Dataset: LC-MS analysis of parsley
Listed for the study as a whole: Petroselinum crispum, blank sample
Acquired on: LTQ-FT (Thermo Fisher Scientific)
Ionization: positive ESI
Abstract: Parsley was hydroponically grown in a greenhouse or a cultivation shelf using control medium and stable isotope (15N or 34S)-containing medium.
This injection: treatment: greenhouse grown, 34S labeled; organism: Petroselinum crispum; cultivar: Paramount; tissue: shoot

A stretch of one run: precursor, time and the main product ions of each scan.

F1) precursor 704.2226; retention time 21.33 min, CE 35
[219.065]=28
[268.882]=9
[297.367]=14
[364.815]=100
[450.827]=48
[510.572]=17
[520.724]=41
[534.596]=16
[589.359]=10
[650.847]=11

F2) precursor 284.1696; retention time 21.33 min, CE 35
[95.107]=20
[152.103]=30
[230.856]=38
[238.012]=27
[239.185]=23
[247.731]=30
[248.888]=100
[265.996]=58
[267.040]=24
[270.116]=32

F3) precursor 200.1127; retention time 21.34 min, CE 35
[130.097]=11
[136.085]=10
[140.061]=16
[151.960]=15
[154.113]=20
[158.923]=21
[164.040]=12
[172.195]=11
[182.027]=100
[183.030]=35

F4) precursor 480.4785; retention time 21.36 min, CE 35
[136.122]=6
[147.049]=7
[148.016]=6
[165.057]=11
[182.138]=100
[183.080]=11
[184.052]=14
[341.215]=6
[349.971]=8
[461.998]=42

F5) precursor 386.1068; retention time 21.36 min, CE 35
[135.978]=6
[150.983]=1
[165.040]=11
[182.081]=100
[326.710]=7
[339.870]=2
[342.146]=1
[349.161]=3
[367.840]=9
[368.713]=4

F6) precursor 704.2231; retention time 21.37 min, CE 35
[219.028]=49
[264.972]=25
[287.142]=34
[328.981]=28
[364.285]=24
[364.903]=100
[450.936]=45
[520.917]=46
[538.889]=34
[668.570]=24

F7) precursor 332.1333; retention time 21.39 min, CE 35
[107.988]=3
[136.037]=2
[152.005]=7
[170.084]=8
[314.142]=100

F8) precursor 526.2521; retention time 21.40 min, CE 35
[182.147]=100
[284.913]=100
[304.081]=25
[367.168]=67
[402.306]=38
[428.246]=60
[445.990]=24
[451.285]=28
[480.093]=30
[509.070]=26

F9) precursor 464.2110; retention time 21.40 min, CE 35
[135.932]=5
[165.033]=6
[182.049]=100
[194.970]=2
[226.942]=2
[283.029]=3
[317.176]=2
[420.090]=2
[422.945]=2
[446.276]=5

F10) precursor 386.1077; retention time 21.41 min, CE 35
[164.946]=19
[173.968]=2
[182.023]=100
[279.172]=3
[324.318]=3
[344.971]=3
[349.298]=2
[358.153]=2
[368.317]=8
[378.034]=2

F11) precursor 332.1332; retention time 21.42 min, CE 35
[108.010]=2
[136.066]=2
[151.959]=7
[170.027]=8
[314.133]=100

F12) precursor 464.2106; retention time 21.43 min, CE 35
[135.990]=9
[147.151]=4
[165.006]=12
[182.076]=100
[194.031]=2
[208.765]=5
[283.130]=2
[288.128]=2
[419.065]=3
[446.328]=5

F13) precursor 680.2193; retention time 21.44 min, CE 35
[281.069]=31
[298.901]=83
[364.387]=100
[365.034]=30
[452.707]=37
[496.707]=36
[545.550]=29
[581.874]=42
[662.017]=82
[662.762]=61

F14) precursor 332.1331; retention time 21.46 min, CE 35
[107.977]=2
[135.923]=2
[151.991]=7
[170.102]=7
[314.154]=100

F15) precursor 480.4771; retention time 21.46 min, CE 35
[164.959]=11
[182.122]=100
[183.202]=15
[184.186]=15
[234.230]=9
[350.099]=14
[351.235]=16
[423.147]=6
[436.048]=12
[462.264]=72

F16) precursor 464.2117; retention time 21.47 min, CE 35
[136.036]=5
[165.005]=7
[182.075]=100
[195.106]=3
[282.779]=3
[332.675]=1
[335.119]=1
[418.353]=1
[422.295]=1
[445.701]=2

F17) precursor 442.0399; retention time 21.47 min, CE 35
[132.045]=45
[182.131]=69
[203.936]=45
[225.905]=39
[244.179]=46
[290.218]=67
[369.973]=82
[400.979]=72
[424.186]=100
[425.268]=42

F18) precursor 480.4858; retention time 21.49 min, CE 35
[165.064]=5
[182.121]=100
[182.964]=15
[184.001]=16
[289.003]=6
[300.183]=6
[349.838]=7
[350.980]=13
[461.977]=33
[463.468]=5

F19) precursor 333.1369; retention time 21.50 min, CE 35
[109.050]=1
[152.019]=3
[153.043]=4
[169.938]=3
[171.030]=5
[314.295]=9
[315.139]=100

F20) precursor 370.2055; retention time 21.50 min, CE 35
[132.005]=100
[190.110]=6
[208.071]=12
[280.069]=6
[282.187]=6
[325.181]=6
[326.155]=8
[328.117]=8
[336.116]=11
[352.288]=7

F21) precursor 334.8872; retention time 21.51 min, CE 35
[137.015]=2
[152.067]=2
[152.920]=2
[170.070]=3
[171.103]=2
[172.181]=3
[289.076]=4
[314.190]=7
[316.118]=100
[317.155]=15

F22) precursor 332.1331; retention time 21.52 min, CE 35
[108.125]=1
[108.963]=1
[137.066]=1
[151.987]=4
[153.072]=4
[170.070]=4
[171.042]=5
[314.274]=13
[315.150]=100

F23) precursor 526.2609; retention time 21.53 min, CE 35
[181.961]=100
[182.962]=47
[184.057]=24
[349.970]=40
[351.125]=40
[352.275]=12
[428.019]=68
[467.116]=13
[507.808]=14
[508.656]=12

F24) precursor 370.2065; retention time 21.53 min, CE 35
[132.004]=100
[154.136]=4
[208.079]=12
[235.811]=4
[237.044]=5
[249.177]=5
[324.082]=13
[326.046]=6
[352.107]=14
[353.267]=4

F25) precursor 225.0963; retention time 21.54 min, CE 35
[86.950]=4
[118.943]=5
[120.980]=3
[160.929]=3
[179.049]=4
[183.852]=4
[188.950]=4
[207.020]=100
[208.111]=3
[208.976]=13

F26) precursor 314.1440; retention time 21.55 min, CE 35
[108.138]=5
[116.990]=8
[131.941]=6
[134.896]=100
[136.023]=4
[152.024]=4
[261.090]=1
[278.264]=11
[278.984]=19
[286.261]=3

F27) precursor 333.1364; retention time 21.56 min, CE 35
[108.003]=1
[108.984]=1
[136.970]=1
[152.020]=4
[153.093]=4
[169.998]=4
[171.031]=5
[314.369]=11
[315.121]=100

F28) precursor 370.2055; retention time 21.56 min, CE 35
[131.975]=100
[236.002]=3
[237.967]=3
[253.142]=6
[265.247]=7
[284.141]=4
[307.320]=3
[324.210]=8
[326.311]=4
[352.185]=11

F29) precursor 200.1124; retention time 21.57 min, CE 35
[122.020]=12
[152.024]=8
[154.030]=22
[157.888]=15
[158.920]=19
[164.136]=10
[169.928]=8
[172.149]=12
[181.973]=100
[183.034]=46

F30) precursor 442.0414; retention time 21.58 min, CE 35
[132.058]=26
[183.024]=19
[243.873]=41
[367.972]=31
[369.928]=23
[395.919]=32
[397.214]=17
[412.350]=17
[423.980]=100
[433.875]=28

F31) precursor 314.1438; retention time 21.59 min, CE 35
[107.939]=6
[117.005]=8
[132.031]=6
[134.982]=100
[136.076]=3
[151.988]=5
[271.080]=3
[277.885]=2
[278.882]=22
[286.259]=6

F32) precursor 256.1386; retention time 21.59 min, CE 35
[99.088]=3
[114.145]=5
[124.019]=12
[129.998]=8
[155.024]=24
[210.157]=5
[212.167]=3
[228.160]=5
[238.196]=28
[238.969]=100

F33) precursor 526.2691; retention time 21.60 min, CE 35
[164.981]=16
[182.089]=100
[184.114]=33
[185.186]=14
[306.067]=26
[310.974]=23
[392.105]=27
[396.225]=15
[397.285]=21
[428.084]=26

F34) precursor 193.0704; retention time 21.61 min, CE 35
[119.036]=3
[128.910]=9
[137.026]=3
[146.818]=100
[148.041]=3
[156.831]=30
[163.007]=8
[164.901]=18
[174.895]=42
[176.159]=5

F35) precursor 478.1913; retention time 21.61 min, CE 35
[146.888]=3
[165.034]=17
[182.038]=100
[348.921]=1
[417.102]=1
[459.968]=5

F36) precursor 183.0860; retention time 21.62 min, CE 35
[68.931]=3
[98.936]=2
[110.967]=3
[129.017]=9
[135.991]=4
[137.048]=11
[141.966]=16
[147.010]=57
[164.969]=100
[165.955]=36

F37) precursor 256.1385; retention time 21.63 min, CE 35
[97.028]=1
[99.068]=1
[113.916]=4
[123.986]=7
[130.138]=3
[155.060]=17
[210.114]=4
[212.159]=5
[228.140]=4
[238.991]=100

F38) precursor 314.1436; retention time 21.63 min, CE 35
[117.018]=9
[132.018]=7
[134.953]=92
[136.075]=9
[152.042]=6
[278.194]=8
[278.973]=16
[295.099]=6
[295.870]=12
[296.713]=100

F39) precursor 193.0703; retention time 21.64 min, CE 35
[116.976]=2
[128.916]=8
[137.061]=2
[146.832]=100
[156.834]=29
[160.960]=2
[163.017]=6
[164.945]=14
[174.907]=37
[176.073]=5

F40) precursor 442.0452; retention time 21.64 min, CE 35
[132.078]=100
[182.136]=52
[259.151]=48
[354.004]=44
[370.092]=73
[382.891]=61
[405.914]=66
[413.384]=82
[423.845]=60
[424.926]=80

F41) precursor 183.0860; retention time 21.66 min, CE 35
[68.895]=3
[99.049]=3
[111.054]=3
[128.949]=9
[136.019]=3
[137.088]=8
[141.860]=16
[147.012]=55
[164.982]=100
[166.001]=30

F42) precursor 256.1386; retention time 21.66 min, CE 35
[96.989]=1
[98.935]=1
[113.911]=2
[123.967]=6
[130.115]=5
[155.051]=6
[209.887]=2
[212.080]=2
[228.132]=3
[238.770]=100

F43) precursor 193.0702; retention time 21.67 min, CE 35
[116.931]=4
[128.965]=13
[134.952]=4
[136.973]=3
[147.053]=100
[156.977]=46
[163.078]=10
[164.822]=23
[174.977]=61
[176.034]=7

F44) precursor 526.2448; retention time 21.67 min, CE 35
[181.934]=100
[184.067]=41
[247.262]=38
[287.789]=47
[300.971]=33
[319.272]=49
[351.002]=43
[427.821]=59
[479.514]=31
[481.898]=47

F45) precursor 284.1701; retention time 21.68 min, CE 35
[108.972]=49
[152.074]=56
[230.883]=21
[239.212]=18
[247.310]=42
[248.255]=34
[248.999]=73
[265.789]=100
[266.857]=38
[270.122]=17

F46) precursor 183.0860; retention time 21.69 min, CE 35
[68.944]=4
[98.945]=3
[110.988]=3
[128.993]=11
[136.084]=3
[137.036]=9
[141.821]=18
[146.961]=57
[164.972]=100
[165.951]=32

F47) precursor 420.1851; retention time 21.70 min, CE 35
[136.024]=6
[147.055]=3
[164.983]=15
[181.979]=100

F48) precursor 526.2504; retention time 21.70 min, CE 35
[164.877]=41
[181.943]=100
[341.264]=15
[352.177]=17
[372.347]=21
[397.072]=14
[409.047]=29
[428.039]=26
[466.914]=24
[507.820]=38

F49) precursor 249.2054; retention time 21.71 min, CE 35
[101.089]=4
[114.873]=29
[116.997]=10
[172.939]=100
[174.852]=7
[193.177]=3
[202.960]=2
[221.063]=2
[230.931]=19
[239.731]=2

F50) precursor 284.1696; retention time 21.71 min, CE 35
[94.917]=12
[104.906]=17
[108.973]=18
[120.966]=15
[152.040]=45
[238.039]=19
[248.740]=100
[266.240]=45
[267.165]=14
[270.069]=28

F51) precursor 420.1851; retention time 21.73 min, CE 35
[136.058]=7
[147.139]=2
[164.952]=12
[182.028]=100
[401.987]=2

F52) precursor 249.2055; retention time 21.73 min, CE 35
[100.916]=9
[114.950]=32
[116.964]=14
[133.019]=5
[173.008]=100
[174.956]=11
[204.072]=3
[207.030]=3
[231.097]=23
[232.077]=3

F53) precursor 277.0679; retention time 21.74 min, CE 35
[148.044]=5
[149.078]=2
[171.068]=2
[191.182]=1
[199.096]=3
[216.852]=4
[230.878]=5
[235.163]=100
[236.146]=2
[259.146]=16

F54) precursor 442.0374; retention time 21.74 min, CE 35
[132.116]=32
[182.107]=13
[245.922]=24
[367.985]=16
[369.821]=46
[385.930]=14
[390.775]=12
[396.179]=25
[412.009]=16
[423.954]=100

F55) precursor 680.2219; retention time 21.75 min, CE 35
[255.044]=64
[280.979]=42
[298.205]=23
[364.951]=46
[472.728]=100
[502.731]=72
[508.947]=26
[644.341]=37
[662.115]=67
[662.817]=30

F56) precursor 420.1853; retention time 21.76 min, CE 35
[135.935]=6
[147.024]=2
[165.079]=13
[182.052]=100

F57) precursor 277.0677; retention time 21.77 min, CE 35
[148.028]=2
[215.042]=1
[217.017]=2
[231.019]=5
[235.170]=100
[241.226]=2
[248.999]=2
[258.273]=4
[259.133]=19
[260.214]=3

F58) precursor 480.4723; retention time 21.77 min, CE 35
[182.099]=100
[184.170]=30
[298.937]=12
[389.197]=25
[420.829]=10
[433.990]=13
[436.188]=9
[444.117]=17
[462.116]=93
[462.954]=20

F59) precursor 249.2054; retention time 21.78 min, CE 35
[100.933]=6
[114.907]=37
[116.884]=14
[161.146]=2
[173.068]=100
[174.985]=9
[189.029]=5
[193.101]=2
[203.125]=3
[231.047]=28

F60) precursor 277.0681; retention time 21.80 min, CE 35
[147.038]=2
[147.926]=6
[170.156]=2
[186.945]=2
[202.984]=2
[231.059]=3
[235.164]=100
[248.941]=2
[259.071]=15
[259.991]=5

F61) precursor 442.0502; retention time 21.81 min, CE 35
[132.035]=37
[203.963]=19
[309.175]=20
[312.140]=19
[321.179]=24
[331.890]=23
[336.269]=26
[370.061]=21
[399.958]=21
[423.905]=100

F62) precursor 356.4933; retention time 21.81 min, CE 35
[132.053]=38
[177.113]=10
[193.961]=8
[225.103]=39
[250.091]=8
[311.037]=15
[314.830]=30
[332.750]=8
[338.417]=100
[339.279]=14

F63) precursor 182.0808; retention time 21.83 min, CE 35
[135.997]=24
[164.012]=7
[164.946]=100

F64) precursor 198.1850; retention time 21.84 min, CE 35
[68.963]=43
[81.017]=47
[82.910]=100
[92.961]=40
[94.914]=42
[96.972]=90
[100.014]=37
[106.948]=58
[121.031]=46
[179.982]=82

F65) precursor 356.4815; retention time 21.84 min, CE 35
[117.921]=22
[136.880]=8
[183.973]=8
[225.186]=30
[292.828]=14
[311.153]=22
[319.838]=8
[328.296]=18
[337.891]=100
[340.164]=10

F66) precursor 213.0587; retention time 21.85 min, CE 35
[88.991]=2
[106.929]=10
[122.977]=5
[124.927]=3
[140.931]=5
[148.959]=3
[195.002]=100

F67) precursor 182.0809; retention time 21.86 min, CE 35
[135.971]=24
[164.094]=10
[164.988]=100

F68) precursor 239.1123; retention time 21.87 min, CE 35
[133.119]=49
[145.039]=13
[162.952]=58
[177.014]=14
[179.209]=12
[193.114]=13
[197.783]=18
[202.977]=23
[220.996]=100
[222.040]=15

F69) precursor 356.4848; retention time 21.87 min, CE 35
[117.893]=19
[131.949]=63
[225.051]=62
[293.202]=26
[310.173]=21
[314.917]=29
[331.731]=14
[338.275]=100
[339.073]=21
[347.041]=23

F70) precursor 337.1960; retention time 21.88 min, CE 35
[175.093]=33
[188.132]=31
[206.074]=100
[238.981]=14
[277.060]=10
[291.002]=35
[294.855]=9
[318.216]=12
[319.143]=35
[328.698]=8

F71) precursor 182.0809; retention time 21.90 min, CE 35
[135.983]=24
[164.084]=11
[164.981]=100

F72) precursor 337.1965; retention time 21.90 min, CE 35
[175.123]=10
[188.013]=14
[206.035]=100
[238.940]=12
[260.997]=13
[276.948]=9
[291.142]=35
[308.976]=9
[318.351]=7
[319.124]=34

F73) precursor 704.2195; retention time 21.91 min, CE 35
[219.017]=23
[303.026]=11
[329.137]=12
[347.195]=31
[364.835]=100
[520.617]=21
[523.431]=17
[552.451]=12
[650.738]=22
[668.869]=17

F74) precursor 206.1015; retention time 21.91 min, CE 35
[83.992]=3
[90.011]=5
[160.143]=12
[164.984]=6
[169.977]=5
[178.173]=4
[182.892]=5
[188.018]=100
[189.055]=3
[197.064]=4

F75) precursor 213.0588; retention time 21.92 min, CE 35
[88.920]=2
[106.969]=10
[122.966]=4
[124.850]=4
[140.886]=4
[148.908]=2
[194.971]=100

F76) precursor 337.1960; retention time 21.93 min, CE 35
[147.158]=5
[175.088]=23
[188.018]=34
[206.057]=100
[238.740]=13
[240.735]=4
[290.975]=18
[301.101]=5
[319.155]=31
[320.136]=5

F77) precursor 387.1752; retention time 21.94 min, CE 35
[123.137]=14
[146.063]=34
[188.231]=55
[202.802]=14
[206.145]=100
[225.016]=11
[248.059]=13
[259.234]=17
[340.894]=19
[369.273]=37

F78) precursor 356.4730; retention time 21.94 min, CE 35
[132.028]=15
[206.836]=6
[225.039]=35
[269.204]=8
[296.329]=17
[297.142]=8
[315.022]=17
[338.376]=100
[339.205]=20
[347.313]=13

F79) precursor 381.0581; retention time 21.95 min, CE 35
[143.971]=30
[200.913]=60
[219.026]=37
[248.930]=76
[279.216]=27
[335.223]=39
[337.174]=73
[346.929]=46
[350.802]=74
[363.205]=100

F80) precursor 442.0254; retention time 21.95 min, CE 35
[244.073]=36
[271.260]=15
[287.102]=24
[367.873]=35
[369.946]=44
[385.683]=16
[396.192]=18
[398.111]=21
[423.509]=37
[424.279]=100

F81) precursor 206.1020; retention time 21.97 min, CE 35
[90.039]=2
[160.095]=4
[162.091]=1
[164.128]=2
[164.960]=3
[169.971]=4
[178.045]=2
[183.132]=3
[188.053]=100
[197.128]=4

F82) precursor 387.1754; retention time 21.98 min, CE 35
[134.982]=13
[182.087]=14
[188.120]=85
[205.183]=12
[206.073]=100
[220.222]=12
[253.311]=11
[260.212]=8
[324.209]=18
[369.401]=60

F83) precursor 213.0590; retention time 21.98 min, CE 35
[88.939]=2
[106.888]=11
[122.901]=5
[124.931]=4
[140.925]=5
[148.955]=3
[166.992]=1
[194.944]=100

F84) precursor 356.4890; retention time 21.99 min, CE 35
[194.013]=12
[224.937]=34
[266.000]=8
[280.989]=8
[296.168]=11
[297.088]=11
[310.141]=8
[315.060]=37
[338.282]=100
[338.981]=19

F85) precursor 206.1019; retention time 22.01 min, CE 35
[89.957]=4
[145.905]=2
[159.932]=5
[164.980]=4
[169.982]=4
[178.041]=2
[183.061]=3
[184.173]=4
[187.998]=100
[189.082]=2

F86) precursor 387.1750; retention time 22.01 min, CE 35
[136.002]=15
[187.927]=95
[206.087]=100
[271.036]=13
[286.985]=12
[307.182]=11
[314.334]=18
[327.330]=9
[368.935]=27
[369.975]=10

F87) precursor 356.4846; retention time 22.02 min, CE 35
[118.068]=8
[132.133]=8
[194.073]=9
[225.045]=30
[296.676]=21
[310.981]=8
[314.853]=15
[338.318]=100
[339.218]=21
[347.400]=8

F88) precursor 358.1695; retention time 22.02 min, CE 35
[178.136]=14
[183.217]=11
[196.065]=44
[227.094]=18
[295.019]=15
[299.028]=14
[312.111]=19
[313.971]=17
[340.333]=100
[341.077]=22

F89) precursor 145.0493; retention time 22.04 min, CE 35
[85.018]=2
[98.953]=25
[126.912]=100

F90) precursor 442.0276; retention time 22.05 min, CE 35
[131.959]=32
[244.172]=75
[327.259]=22
[353.744]=36
[355.944]=22
[370.222]=94
[389.112]=26
[396.207]=31
[398.283]=24
[424.214]=100

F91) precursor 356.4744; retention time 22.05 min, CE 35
[132.148]=29
[225.030]=39
[227.131]=11
[237.915]=19
[293.143]=19
[311.240]=22
[315.064]=26
[332.766]=14
[338.394]=100
[339.243]=32

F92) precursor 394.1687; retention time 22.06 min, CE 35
[136.975]=52
[196.918]=100
[213.004]=78
[265.007]=73
[305.757]=38
[310.956]=25
[332.023]=52
[349.129]=25
[350.218]=27
[358.792]=76

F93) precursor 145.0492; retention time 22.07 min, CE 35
[84.935]=2
[98.971]=27
[126.853]=100

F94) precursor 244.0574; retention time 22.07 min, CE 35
[109.992]=7
[170.018]=9
[184.105]=12
[198.057]=38
[199.909]=9
[202.118]=8
[214.037]=14
[216.135]=9
[226.138]=100
[226.755]=19

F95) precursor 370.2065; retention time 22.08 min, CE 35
[131.996]=100
[156.146]=4
[208.068]=11
[223.143]=6
[264.945]=8
[324.273]=6
[328.386]=12
[338.122]=5
[351.936]=19
[352.738]=7

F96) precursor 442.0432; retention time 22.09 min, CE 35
[132.147]=21
[204.028]=14
[226.116]=9
[244.107]=21
[369.796]=14
[370.439]=10
[378.392]=14
[406.256]=9
[424.078]=100
[424.972]=12

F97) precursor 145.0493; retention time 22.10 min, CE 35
[85.011]=2
[98.999]=26
[126.922]=100

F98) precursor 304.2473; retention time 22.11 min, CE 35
[124.013]=5
[145.038]=3
[174.988]=4
[258.324]=4
[259.991]=5
[263.087]=14
[267.985]=6
[276.176]=6
[286.218]=100
[287.021]=44

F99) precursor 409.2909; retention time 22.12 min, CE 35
[227.197]=39
[228.004]=38
[242.959]=33
[247.227]=42
[321.087]=38
[349.147]=100
[349.971]=55
[363.142]=42
[391.024]=93
[393.289]=32

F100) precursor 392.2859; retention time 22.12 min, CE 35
[148.960]=100
[150.015]=55
[167.049]=20
[167.952]=6
[211.157]=9
[230.013]=6
[262.930]=6
[279.951]=30
[346.117]=15
[374.076]=18
